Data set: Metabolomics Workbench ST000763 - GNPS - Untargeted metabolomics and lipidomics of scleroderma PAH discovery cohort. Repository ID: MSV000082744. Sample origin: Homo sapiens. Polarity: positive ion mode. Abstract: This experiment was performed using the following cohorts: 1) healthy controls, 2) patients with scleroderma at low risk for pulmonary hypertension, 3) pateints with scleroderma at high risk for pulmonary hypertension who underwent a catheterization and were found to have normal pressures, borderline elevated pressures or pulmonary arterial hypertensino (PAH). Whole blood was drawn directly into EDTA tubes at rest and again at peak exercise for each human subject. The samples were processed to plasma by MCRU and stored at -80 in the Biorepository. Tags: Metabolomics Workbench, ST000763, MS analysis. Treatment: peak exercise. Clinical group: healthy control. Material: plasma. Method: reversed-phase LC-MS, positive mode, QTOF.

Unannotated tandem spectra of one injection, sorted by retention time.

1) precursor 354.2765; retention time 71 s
m/z 88.1134(100); 354.2761(44); 88.0762(11); 267.1717(10); 98.9850(6).

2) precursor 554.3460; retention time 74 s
m/z 554.3436(100); 413.2674(21); 100.1134(12); 455.2433(12); 537.4191(8); 519.4034(8); 119.0856(4); 501.3908(4); 542.3169(2); 363.2947(1); 83.0870(1); 483.3836(1); 495.1810(1); 537.3587(1).

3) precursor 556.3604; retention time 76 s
m/z 556.3611(100); 521.4183(33); 457.2559(27); 539.4291(19); 100.1129(12); 503.4121(12); 161.1342(7); 496.1721(6); 371.2306(4); 485.3979(4); 133.0855(4); 415.2735(4); 467.3864(4); 177.1258(3).

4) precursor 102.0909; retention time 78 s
m/z 60.0480(100); 102.0935(65); 60.0842(11); 58.0684(7); 74.1004(6).

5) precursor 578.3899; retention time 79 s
m/z 520.3394(100); 184.0729(11); 578.3917(11); 502.3295(7); 451.1622(5); 561.2718(5).

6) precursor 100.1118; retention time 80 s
m/z 55.0578(100); 83.0878(75); 100.1141(62).

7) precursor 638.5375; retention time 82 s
m/z 638.5328(100); 100.1134(16); 521.4120(7); 518.3513(4); 518.3702(3); 578.3674(3); 350.1747(2); 184.0736(2); 621.4393(2); 578.3874(2); 578.2982(2); 503.4032(2); 517.3497(2); 621.3743(1).

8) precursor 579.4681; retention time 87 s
m/z 579.4709(100); 521.3413(34); 519.3646(25); 519.3454(24); 519.2986(22); 562.2858(22); 59.0651(19); 561.4236(19); 475.2006(13); 516.2433(10); 184.0748(9); 455.1910(7); 419.3597(7); 460.2624(6).

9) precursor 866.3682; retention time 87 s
m/z 866.3626(100); 638.1571(92); 594.1658(12); 521.1374(6); 656.1611(5).

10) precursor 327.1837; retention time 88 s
m/z 267.1629(100); 98.9842(27); 174.9934(17); 250.9988(16); 152.0660(5); 153.0651(5); 285.1655(5); 215.0242(4).

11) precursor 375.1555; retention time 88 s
m/z 375.1571(100); 173.0573(78); 157.0997(69); 142.0791(47); 225.0907(33); 225.0796(11); 256.9657(10); 250.1143(9); 129.0927(8); 59.0650(7); 229.9265(7); 141.0721(5); 119.0902(5).

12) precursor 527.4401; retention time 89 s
m/z 527.4405(100); 59.0631(23); 525.7884(4); 386.2792(3); 467.2560(2); 219.1794(2); 484.2531(2); 184.0703(1); 509.2453(1); 468.2776(1); 467.1459(1); 101.1097(1).

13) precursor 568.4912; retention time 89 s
m/z 568.4927(100); 509.2653(32); 100.1134(30); 469.3864(7); 508.3355(6); 433.3675(3); 104.1073(3); 371.2271(2); 363.2931(2); 146.9813(2); 83.0868(2); 551.2803(2); 184.0734(2); 507.3345(1).

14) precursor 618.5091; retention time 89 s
m/z 618.5077(100); 559.1641(37); 100.1142(28); 519.2206(11); 515.1979(8); 500.1562(8); 601.4113(8); 519.2338(8); 558.3331(7); 485.1349(7); 558.1572(6); 451.1765(5); 577.3779(4); 574.2867(4).

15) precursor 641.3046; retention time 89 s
m/z 641.3096(100); 100.1125(15); 583.2661(14); 581.3400(4); 538.1699(3); 83.0900(3).

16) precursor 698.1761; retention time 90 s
m/z 638.1567(100); 698.1796(49); 594.1699(17); 521.1425(10); 656.1636(4).

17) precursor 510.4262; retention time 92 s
m/z 493.3916(100); 475.3763(77); 100.1136(48); 502.3440(32); 331.1476(31); 439.3568(29); 493.2139(19); 223.1679(19); 457.3739(19); 393.2954(18); 305.2588(17); 429.3737(16); 415.3445(16); 492.3836(16).

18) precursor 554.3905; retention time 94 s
m/z 496.3400(100); 554.3939(15); 184.0727(12); 478.3277(6).

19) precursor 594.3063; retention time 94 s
m/z 594.3066(100); 534.2830(11); 478.2598(7); 104.1083(5); 184.0732(4); 475.2137(4); 431.1906(3); 162.9457(2); 419.1890(2); 431.1746(2); 236.9834(1); 592.4323(1); 100.1124(1).

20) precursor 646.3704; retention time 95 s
m/z 646.3733(100); 461.2840(15); 547.2615(11); 460.2820(8); 100.1123(7); 413.1870(5); 133.0870(5); 119.0872(4); 584.3094(3); 177.1117(3); 629.4708(3); 265.1686(2); 547.3646(2); 546.3574(2).

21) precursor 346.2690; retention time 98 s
m/z 329.0029(100); 346.2713(57); 98.9851(43); 252.9972(23); 174.9913(23); 251.0015(14); 176.9916(14); 329.0752(6); 100.1128(5); 284.0209(5); 214.0485(4).

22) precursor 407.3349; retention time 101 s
m/z 239.1493(100); 149.0238(77); 407.3332(74); 155.0114(21); 347.1435(20); 308.1940(19); 133.0951(16); 242.9792(15); 308.2554(14); 89.0631(13); 347.2004(13); 167.0293(12); 208.0310(9); 347.1816(9).

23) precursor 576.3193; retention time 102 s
m/z 477.2151(100); 435.1693(97); 576.3188(91); 229.0016(36); 100.1126(12); 379.1054(11); 183.0408(11).

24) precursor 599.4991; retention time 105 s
m/z 599.4945(100); 59.0630(14); 500.3105(4); 526.2906(2); 100.1121(2); 581.3431(2); 539.3556(2); 101.1144(1); 217.1495(1); 582.4735(1); 364.1886(1); 436.2550(1); 346.1794(1); 184.0741(1).

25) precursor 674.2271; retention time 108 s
m/z 614.1734(100); 616.1723(79); 674.2226(22).

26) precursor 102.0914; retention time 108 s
m/z 60.0481(100); 102.0935(61); 60.0840(17); 58.0681(10); 74.0987(7).

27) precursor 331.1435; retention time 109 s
m/z 235.1472(100); 220.1242(85); 331.1453(32); 313.1342(17); 205.0969(12); 98.9859(9); 314.1475(7); 149.0271(7); 150.0268(7); 91.0578(7); 252.9958(6); 281.1071(5); 299.1198(5); 219.1188(5).

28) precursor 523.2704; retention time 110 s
m/z 523.2706(100); 184.0727(87); 505.3475(44); 185.0763(26); 59.0635(18); 104.1063(15); 124.9997(7); 105.1110(7); 340.2878(6); 469.3932(4).

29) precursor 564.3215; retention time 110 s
m/z 564.3246(100); 235.1480(43); 331.1453(22); 465.2192(15); 100.1126(15); 237.1637(7); 220.1235(7); 313.1357(6); 223.1481(6); 547.2700(4); 413.1959(4); 281.1084(2); 340.2519(2); 225.0679(2).

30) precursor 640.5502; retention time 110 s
m/z 640.5475(100); 100.1125(21); 577.4756(5); 127.1109(4); 638.4999(3); 184.0735(2); 281.2466(2); 83.0841(2); 523.4291(1); 580.3434(1); 580.4145(1); 580.3798(1).

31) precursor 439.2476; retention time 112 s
m/z 319.1932(100); 439.2464(60); 379.2156(19); 135.0795(7); 207.1020(6); 263.1272(5).

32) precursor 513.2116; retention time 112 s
m/z 457.1508(100); 513.2133(41).

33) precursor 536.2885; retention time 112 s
m/z 435.1678(100); 491.2324(29); 229.0005(27); 536.2925(23); 183.0420(10); 379.1068(8); 165.0313(5); 477.1773(5).

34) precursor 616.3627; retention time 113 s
m/z 557.1617(100); 616.3618(96); 517.2582(19); 498.1469(14); 417.2580(11); 416.2552(8); 100.1128(8); 119.0851(5).

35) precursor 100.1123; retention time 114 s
m/z 55.0576(100); 83.0873(71); 100.1140(59); 53.0424(5).

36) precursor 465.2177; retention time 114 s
m/z 235.1499(100); 331.1483(61); 259.0147(50); 213.0507(45); 220.1239(37); 237.1653(30); 465.2128(28); 223.1479(21); 430.3431(18); 281.1078(17); 448.3470(15); 197.0719(14); 299.1138(12); 147.0247(9).

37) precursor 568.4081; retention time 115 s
m/z 510.3539(100); 568.4071(13); 184.0728(12); 492.3418(8).

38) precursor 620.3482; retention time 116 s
m/z 620.3532(100); 465.1781(98); 259.0129(19); 521.2377(18); 184.0721(14); 213.0512(11); 100.1119(7); 409.1146(5); 521.4264(5); 560.3629(4).

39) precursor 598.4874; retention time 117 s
m/z 598.4841(100); 511.3550(47); 510.3515(13); 435.2445(10); 184.0743(9); 580.3867(7); 371.2312(5); 538.3477(5); 133.0825(2); 580.4974(2); 499.3120(2); 493.3282(2).

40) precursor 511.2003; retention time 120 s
m/z 184.0734(100); 493.3462(49); 185.0760(25); 104.1079(21); 511.1956(19); 455.1355(10); 124.9995(6); 492.3430(5); 328.2925(5); 105.1110(5); 86.0977(4).

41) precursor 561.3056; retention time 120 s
m/z 561.3085(100); 59.0630(11); 532.3526(2); 473.2721(1); 281.1682(1); 473.2469(1); 244.9931(1); 158.0894(1).

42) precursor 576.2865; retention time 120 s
m/z 531.2733(100); 119.0861(43); 263.1274(18); 397.1999(18); 88.1134(12); 133.0650(10); 411.1781(9); 433.1523(6); 307.1178(5).

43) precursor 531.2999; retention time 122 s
m/z 119.0860(100); 133.0651(21); 397.2006(17); 411.1801(14); 263.1278(9); 307.1174(9); 235.1483(6); 243.1008(4).

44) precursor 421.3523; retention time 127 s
m/z 239.1486(100); 361.2330(45); 133.0848(35); 257.0069(24); 361.2151(21); 89.0615(16); 195.1318(16); 322.1956(14); 177.1066(10); 379.2206(9); 361.1982(9); 338.1883(8); 326.0369(8); 177.0991(8).

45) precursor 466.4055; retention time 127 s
m/z 466.4080(100); 431.3543(15); 239.1497(15); 413.3415(10); 403.3560(9); 449.3591(8); 406.1969(4); 133.0878(4); 389.3355(3); 385.3399(2); 333.2848(2); 207.1751(2); 89.0572(2); 279.2347(2).

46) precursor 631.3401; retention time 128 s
m/z 532.2764(100); 119.0861(29); 100.1133(28); 531.2732(22); 398.2048(15); 263.1283(11); 120.0891(10); 397.1986(8); 133.0647(8); 101.1157(8); 412.1842(7); 264.1311(7); 411.1795(4); 307.1185(4).

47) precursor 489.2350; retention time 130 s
m/z 377.0914(100); 433.1516(51); 321.0288(38); 147.0209(12).

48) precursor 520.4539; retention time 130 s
m/z 520.4557(100); 100.1130(14); 503.2551(12); 503.4070(7); 502.3940(5); 184.0735(5); 447.1956(5); 502.3225(3); 467.3750(3); 485.4073(2); 313.1181(2); 421.3607(2); 239.1534(2); 433.1624(2).

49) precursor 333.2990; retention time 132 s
m/z 333.2955(100); 151.0936(61); 89.0592(29); 98.9856(10); 59.0633(8); 67.0579(6); 195.0322(3); 176.9892(3).

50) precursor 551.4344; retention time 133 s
m/z 295.1946(100); 551.4346(82); 534.2852(42); 119.0861(8); 120.0882(5).

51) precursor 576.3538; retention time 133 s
m/z 531.2739(100); 119.0857(42); 397.2006(15); 263.1286(15); 133.0650(9); 411.1809(9); 307.1178(5).

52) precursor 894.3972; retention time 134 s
m/z 894.3987(100); 638.1580(85); 594.1693(12); 521.1416(5); 656.1692(4).

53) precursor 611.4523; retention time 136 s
m/z 295.1942(100); 551.4289(92); 524.3726(54); 576.4677(51); 594.4794(44); 558.4495(22); 280.2369(13); 540.4522(12); 355.2143(7); 551.3543(6); 184.0731(6); 506.3520(6); 551.3112(5); 279.2290(5).

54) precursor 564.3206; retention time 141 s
m/z 564.3231(100); 331.1449(72); 235.1478(49); 465.2196(15); 237.1620(9); 220.1238(8); 223.1474(7); 100.1126(6); 313.1351(4); 529.4283(3).

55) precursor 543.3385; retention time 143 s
m/z 543.3449(100); 459.2226(16); 395.1896(12); 483.1857(9); 506.3633(9); 395.1743(8); 513.8110(8); 330.2099(7); 104.1091(6); 526.4404(6); 506.2938(5); 483.2876(5); 439.1815(5); 329.2030(4).

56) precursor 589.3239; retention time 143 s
m/z 589.3271(100); 59.0634(13); 531.2691(1); 529.3132(1).

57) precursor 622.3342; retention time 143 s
m/z 622.3412(100); 562.3190(10); 184.0722(9); 506.2964(4); 100.1140(4); 447.2203(4); 104.1095(4); 503.2397(3); 459.2128(3); 505.4309(2); 587.4695(2); 523.4146(2); 296.0531(1); 162.9435(1).

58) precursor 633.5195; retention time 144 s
m/z 633.5175(100); 534.2897(89); 616.1774(72); 100.1137(37); 353.2039(26); 571.1781(24); 533.2851(22); 498.1473(21); 119.0852(20); 59.0630(19); 101.1144(15); 238.1661(15); 533.2555(15); 133.0635(11).

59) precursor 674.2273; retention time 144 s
m/z 614.1805(100); 616.1780(87); 674.2296(25); 184.0745(9); 638.1731(5).

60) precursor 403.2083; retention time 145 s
m/z 403.2123(100); 321.2102(16); 343.1945(3); 362.2253(2); 137.0595(1); 185.0746(1); 125.0981(1).

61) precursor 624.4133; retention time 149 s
m/z 624.4117(100); 59.0634(20); 520.2646(4); 525.3673(4); 100.1132(3); 564.1624(3); 564.3503(3); 184.0726(3); 564.2710(2); 562.3179(2); 607.3431(2); 589.4514(2); 589.4615(1); 524.3699(1).

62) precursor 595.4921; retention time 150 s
m/z 577.4783(100); 595.4874(93); 560.4719(67); 559.4637(49); 578.4858(33); 279.2271(19); 405.3733(17); 435.3474(14); 542.4589(13); 391.3557(11); 435.3702(11); 463.3766(11); 541.4745(9); 421.3492(9).

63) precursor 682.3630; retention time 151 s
m/z 682.3605(100); 637.3022(27); 581.2391(13); 525.1768(3).

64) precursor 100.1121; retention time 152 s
m/z 55.0578(100); 83.0874(75); 100.1140(61).

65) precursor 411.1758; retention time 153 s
m/z 411.1794(100); 133.0655(30); 310.2041(10); 393.3627(9); 213.0957(7); 195.1296(6); 277.0934(6); 135.0793(5); 133.0798(4); 105.0739(2); 243.0913(2).

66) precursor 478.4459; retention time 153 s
m/z 478.4415(100); 88.1137(63); 88.0761(15); 461.3750(5); 418.1870(5); 281.0462(3).

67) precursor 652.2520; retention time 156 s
m/z 635.2877(100); 579.2311(10); 644.3115(6); 184.0695(5); 553.3488(5); 637.3017(5).

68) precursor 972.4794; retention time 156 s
m/z 637.3042(100); 654.3314(29); 972.4792(23); 581.2424(14); 638.3082(4).

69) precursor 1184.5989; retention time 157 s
m/z 531.2734(100); 1184.5955(44); 548.2991(10); 637.3058(9); 397.1985(6).

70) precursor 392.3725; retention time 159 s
m/z 392.3719(100); 149.0228(23); 150.0261(13); 151.0965(10); 357.3011(5); 271.9402(5); 309.1550(4); 280.1610(3); 347.3129(3); 195.1217(2); 375.3148(2); 167.0339(2); 100.1144(2); 375.2186(2).

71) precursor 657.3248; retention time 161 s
m/z 640.3137(100); 584.2504(26); 583.2424(10); 616.1703(9); 639.3063(5); 638.3115(5); 637.3068(5).

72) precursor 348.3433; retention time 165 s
m/z 348.3468(100); 331.0005(48); 98.9831(16); 252.9984(14); 313.2710(14); 113.0613(11); 100.1115(10); 176.9940(9); 83.0885(5); 264.1445(5); 331.2659(4); 313.1607(4); 254.9957(4); 239.2419(4).

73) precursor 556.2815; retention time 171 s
m/z 539.2536(100); 159.0799(17); 483.1939(11); 556.2833(10); 231.0781(5); 175.0161(4).

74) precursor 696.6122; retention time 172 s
m/z 696.6100(100); 100.1126(14); 636.4510(4); 581.5372(3); 281.2467(3); 184.0704(2); 317.2696(2); 83.0881(1); 59.0627(1); 380.3557(1); 299.2574(1); 579.5072(1).

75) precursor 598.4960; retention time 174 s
m/z 545.4904(100); 581.4645(99); 563.4977(97); 59.0632(69); 580.5010(43); 539.2587(40); 527.4850(35); 281.2467(33); 456.1358(28); 562.4912(27); 538.2966(25); 282.2528(24); 580.4684(21); 478.3463(14).

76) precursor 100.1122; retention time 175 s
m/z 55.0580(100); 83.0880(70); 100.1150(59).

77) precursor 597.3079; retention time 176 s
m/z 597.3076(100); 455.1353(17); 562.4893(17); 281.2495(7); 59.0629(7); 537.2892(7); 544.4858(6); 561.4863(6); 579.4888(6); 317.2707(6); 537.2682(6); 579.5160(5); 580.4979(4); 299.2594(2).

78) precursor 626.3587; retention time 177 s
m/z 626.3574(100); 433.3676(93); 609.3896(47); 88.1139(17); 167.0703(17); 539.2565(10); 566.1547(7); 566.3713(7); 527.3468(6); 100.1142(5).

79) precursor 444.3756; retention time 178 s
m/z 399.2490(100); 175.9166(100); 100.1151(99); 381.3687(98); 427.3015(92); 59.0622(73); 427.2450(69); 409.3661(56); 399.2708(56); 315.1957(49); 384.2982(44); 371.1757(43); 324.2199(40); 408.3972(34).

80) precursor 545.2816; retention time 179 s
m/z 435.1681(100); 545.2789(41); 229.0032(36); 183.0412(15); 379.1079(12).

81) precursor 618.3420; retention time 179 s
m/z 531.2730(100); 88.1136(54); 88.0772(22); 119.0864(17); 397.1982(11); 559.1718(9); 263.1274(7); 411.1811(4); 435.1653(4).

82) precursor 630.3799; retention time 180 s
m/z 630.3768(100); 531.2739(85); 100.1136(28); 119.0863(18); 397.2014(10); 263.1277(7); 411.1790(6); 133.0650(4); 307.1190(4).

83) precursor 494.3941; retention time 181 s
m/z 494.3976(100); 100.1118(39); 477.3794(7); 421.2430(7); 365.1915(6); 395.2484(4); 59.0630(4); 88.0887(4); 88.1159(3); 74.0980(2).

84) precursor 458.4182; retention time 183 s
m/z 100.1127(100); 338.2029(50); 458.4131(50); 324.1841(42); 327.3012(35); 440.2189(31); 315.1858(26); 205.9941(25); 398.2644(21); 88.1153(17); 441.3221(16); 88.0781(13); 339.2356(11); 184.1137(8).

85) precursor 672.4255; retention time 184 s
m/z 672.4242(100); 573.3226(25); 161.1299(11); 614.1904(4); 100.1128(4); 263.1273(2); 547.0320(2); 119.0881(2); 397.1987(2); 559.0646(2); 133.0656(1); 439.2568(1); 619.1611(1); 307.1150(1).

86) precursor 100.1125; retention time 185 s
m/z 55.0581(100); 83.0878(68); 100.1143(55).

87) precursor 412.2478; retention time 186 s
m/z 100.1125(100); 412.2522(96); 352.3124(74); 351.3061(17); 330.2440(6); 83.0879(6); 275.2569(4); 55.0587(4).

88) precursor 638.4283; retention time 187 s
m/z 638.4249(100); 59.0632(15); 593.3643(9); 621.3143(8); 582.2607(5); 363.1649(2); 419.2428(2); 636.3907(1); 553.2427(1); 184.0725(1).

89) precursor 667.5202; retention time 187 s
m/z 667.5181(100); 323.2257(23); 607.4954(22); 309.2104(20); 383.2482(4).

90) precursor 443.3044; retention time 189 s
m/z 323.2261(100); 309.2098(35); 383.2500(23).

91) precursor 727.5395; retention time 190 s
m/z 667.5169(100); 607.4958(16); 443.2691(14); 309.2102(12); 323.2257(11); 727.5359(8); 383.2503(7).
